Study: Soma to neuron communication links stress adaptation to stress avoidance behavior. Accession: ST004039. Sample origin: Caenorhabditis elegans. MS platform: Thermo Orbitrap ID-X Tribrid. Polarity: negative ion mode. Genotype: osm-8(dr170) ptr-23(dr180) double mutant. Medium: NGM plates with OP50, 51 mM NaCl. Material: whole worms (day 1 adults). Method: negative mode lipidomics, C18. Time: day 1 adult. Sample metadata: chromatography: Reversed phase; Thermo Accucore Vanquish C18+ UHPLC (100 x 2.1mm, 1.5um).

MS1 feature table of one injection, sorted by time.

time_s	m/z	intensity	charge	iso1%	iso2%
66	375.2387	1.1e5	-	-	-
66	367.2121	1.1e5	-	-	-
66	334.1588	1.1e5	-	-	-
66	289.2018	1.0e5	-	-	-
66	536.2359	1.0e5	-	-	-
66	355.2123	1.0e5	-	-	-
66	413.2541	1.0e5	-	-	-
66	375.0733	9.3e4	-	-	-
66	457.2806	9.0e4	-	-	-
66	479.2126	8.6e4	-	-	-
66	373.2592	8.4e4	-	-	-
66	505.2289	8.4e4	-	-	-
66	360.1742	8.2e4	-	-	-
66	431.2647	7.4e4	-	-	-
66	289.0927	7.3e4	-	-	-
66	381.2277	6.4e4	-	-	-
66	359.1860	6.3e4	-	-	-
66	381.0086	6.1e4	-	-	-
66	567.3014	5.9e4	-	-	-
66	319.2123	5.2e4	-	-	-
68	371.1716	4.0e5	1	24	-
68	287.1862	3.9e5	1	13	-
68	333.2070	3.1e5	-	-	-
68	285.2070	2.9e5	-	-	-
68	445.0658	2.7e5	-	-	-
68	416.0215	2.5e5	-	-	-
68	269.1394	1.7e5	-	-	-
68	315.1083	1.3e5	-	-	-
68	490.2569	1.2e5	-	-	-
68	359.1344	1.2e5	-	-	-
68	325.1841	1.2e5	-	-	-
68	505.2651	1.2e5	-	-	-
68	353.2331	1.1e5	-	-	-
68	533.2598	1.1e5	-	-	-
68	391.0189	1.1e5	-	-	-
68	456.2026	1.1e5	-	-	-
68	429.2492	1.0e5	-	-	-
68	493.2284	1.0e5	-	-	-
68	474.2393	1.0e5	-	-	-
68	349.1500	9.3e4	-	-	-
68	376.1875	9.3e4	-	-	-
68	274.1376	9.0e4	-	-	-
68	509.0280	9.0e4	-	-	-
68	539.2708	8.7e4	-	-	-
68	470.1874	8.0e4	-	-	-
68	341.1235	7.8e4	-	-	-
68	479.2497	7.8e4	-	-	-
68	545.2964	7.6e4	-	-	-
68	507.2811	7.4e4	-	-	-
68	579.3020	6.7e4	-	-	-
68	272.1219	6.2e4	-	-	-
69	407.1919	3.9e5	-	-	-
69	473.2003	3.8e5	1	38	-
69	447.2233	2.3e5	-	-	-
69	347.2071	2.2e5	-	-	-
69	427.0551	2.1e5	-	-	-
69	510.9889	2.1e5	1	42	38
69	313.1655	2.1e5	-	-	-
69	250.1528	2.0e5	-	-	-
69	333.1922	2.0e5	-	-	-
69	317.1967	1.9e5	-	-	-
69	419.1919	1.8e5	-	-	-
69	359.2071	1.8e5	-	-	-
69	450.2621	1.7e5	-	-	-
69	261.1140	1.6e5	-	-	-
69	291.1964	1.4e5	-	-	-
69	363.1657	1.4e5	-	-	-
69	373.0085	1.4e5	-	-	-
69	277.1291	1.3e5	-	-	-
69	491.2493	1.3e5	-	-	-
69	492.9780	1.3e5	-	-	-
69	355.2850	1.2e5	-	-	-
69	435.2599	1.2e5	-	-	-
69	453.2340	1.2e5	-	-	-
69	369.2278	1.1e5	-	-	-
69	409.2955	1.1e5	-	-	-
69	345.2278	1.1e5	-	-	-
69	357.0134	1.1e5	-	-	-
69	287.2226	1.0e5	-	-	-
69	521.2602	1.0e5	-	-	-
69	566.9972	1.0e5	-	-	-
69	471.2595	9.8e4	-	-	-
69	291.1600	9.7e4	-	-	-
69	265.1807	9.5e4	-	-	-
69	410.2306	9.3e4	-	-	-
69	443.2648	9.1e4	-	-	-
69	349.2227	9.0e4	-	-	-
69	523.2753	9.0e4	-	-	-
69	264.1684	8.5e4	-	-	-
69	419.2647	8.3e4	-	-	-
69	494.2879	8.2e4	-	-	-
69	397.2592	7.6e4	-	-	-
69	477.1969	7.5e4	-	-	-
69	555.2654	7.3e4	-	-	-
69	537.2553	7.2e4	-	-	-
69	471.2960	7.2e4	-	-	-
69	563.2704	6.9e4	-	-	-
69	510.2186	6.9e4	-	-	-
71	489.2127	4.1e5	1	32	18
71	373.1864	4.1e5	-	-	-
71	311.2226	3.7e5	1	22	-
71	293.0865	3.7e5	-	-	-
71	335.2226	3.5e5	-	-	-
71	403.1967	3.1e5	-	-	-
71	321.1705	3.0e5	-	-	-
71	375.1656	2.8e5	-	-	-
71	419.2282	2.6e5	-	-	-
71	379.1969	2.4e5	-	-	-
71	451.0220	2.4e5	-	-	-
71	377.1813	2.3e5	-	-	-
71	299.0059	2.1e5	-	-	-
71	459.2232	2.0e5	-	-	-
71	343.2122	1.9e5	-	-	-
71	433.2440	1.7e5	-	-	-
71	341.1966	1.7e5	-	-	-
71	510.2833	1.7e5	1	43	-
71	413.2904	1.6e5	-	-	-
71	363.2020	1.6e5	-	-	-
71	389.2177	1.6e5	-	-	-
71	549.2911	1.5e5	-	-	-
71	463.2182	1.5e5	-	-	-
71	313.2019	1.5e5	-	-	-
71	421.2077	1.5e5	-	-	-
71	443.2282	1.5e5	-	-	-
71	327.2175	1.4e5	-	-	-
71	399.2386	1.4e5	-	-	-
71	503.2493	1.4e5	-	-	-
71	309.1014	1.4e5	-	-	-
71	251.1651	1.3e5	-	-	-
71	275.1651	1.3e5	-	-	-
71	341.2694	1.3e5	-	-	-
71	401.2906	1.3e5	-	-	-
71	307.1914	1.3e5	-	-	-
71	476.1920	1.3e5	-	-	-
71	501.2705	1.3e5	-	-	-
71	347.1343	1.2e5	-	-	-
71	333.2281	1.2e5	-	-	-
71	385.2227	1.2e5	-	-	-
71	429.1915	1.2e5	-	-	-
71	395.2433	1.1e5	-	-	-
71	531.2812	1.1e5	-	-	-
71	447.0833	1.1e5	-	-	-
71	301.0926	1.0e5	-	-	-
71	447.2598	1.0e5	-	-	-
71	519.2445	1.0e5	-	-	-
71	509.2600	9.8e4	-	-	-
71	417.2853	9.6e4	-	-	-
71	325.1290	9.6e4	-	-	-
71	413.3265	9.6e4	-	-	-
71	369.1916	9.6e4	-	-	-
71	469.2286	9.4e4	-	-	-
71	318.1476	9.3e4	-	-	-
71	397.2953	9.2e4	-	-	-
71	583.2972	8.5e4	-	-	-
71	474.2623	8.5e4	-	-	-
71	471.2229	8.4e4	-	-	-
71	507.2441	8.4e4	-	-	-
71	411.2747	8.4e4	-	-	-
71	563.3071	8.3e4	-	-	-
71	443.1921	8.0e4	-	-	-
71	561.2913	7.7e4	-	-	-
71	441.3219	7.7e4	-	-	-
71	337.2382	7.4e4	-	-	-
71	474.2858	7.1e4	-	-	-
71	303.2175	6.9e4	-	-	-
71	445.2803	6.9e4	-	-	-
71	439.2699	6.3e4	-	-	-
71	421.2442	6.3e4	-	-	-
71	551.3070	6.2e4	-	-	-
71	485.2757	5.9e4	-	-	-
71	314.2417	5.6e4	-	-	-
73	535.2331	3.4e5	-	-	-
73	492.2726	3.1e5	-	-	-
73	263.1650	2.6e5	-	-	-
73	275.1499	2.6e5	-	-	-
73	391.1970	2.6e5	-	-	-
73	433.2075	2.4e5	-	-	-
73	375.2020	2.4e5	-	-	-
73	283.1913	2.1e5	-	-	-
73	448.2468	2.1e5	-	-	-
73	435.2231	2.1e5	-	-	-
73	401.1813	1.9e5	-	-	-
73	475.2541	1.8e5	-	-	-
73	405.1760	1.8e5	-	-	-
73	387.1656	1.7e5	-	-	-
73	277.1807	1.7e5	-	-	-
73	311.1685	1.6e5	-	-	-
73	331.1913	1.6e5	-	-	-
73	325.1477	1.5e5	-	-	-
73	413.2178	1.5e5	-	-	-
73	339.2537	1.5e5	-	-	-
73	329.2332	1.5e5	-	-	-
73	303.1811	1.4e5	-	-	-
73	491.2858	1.3e5	-	-	-
73	457.2068	1.3e5	-	-	-
73	461.2753	1.3e5	-	-	-
73	297.2069	1.3e5	-	-	-
73	357.2278	1.3e5	-	-	-
73	481.2284	1.3e5	-	-	-
73	449.2024	1.1e5	-	-	-
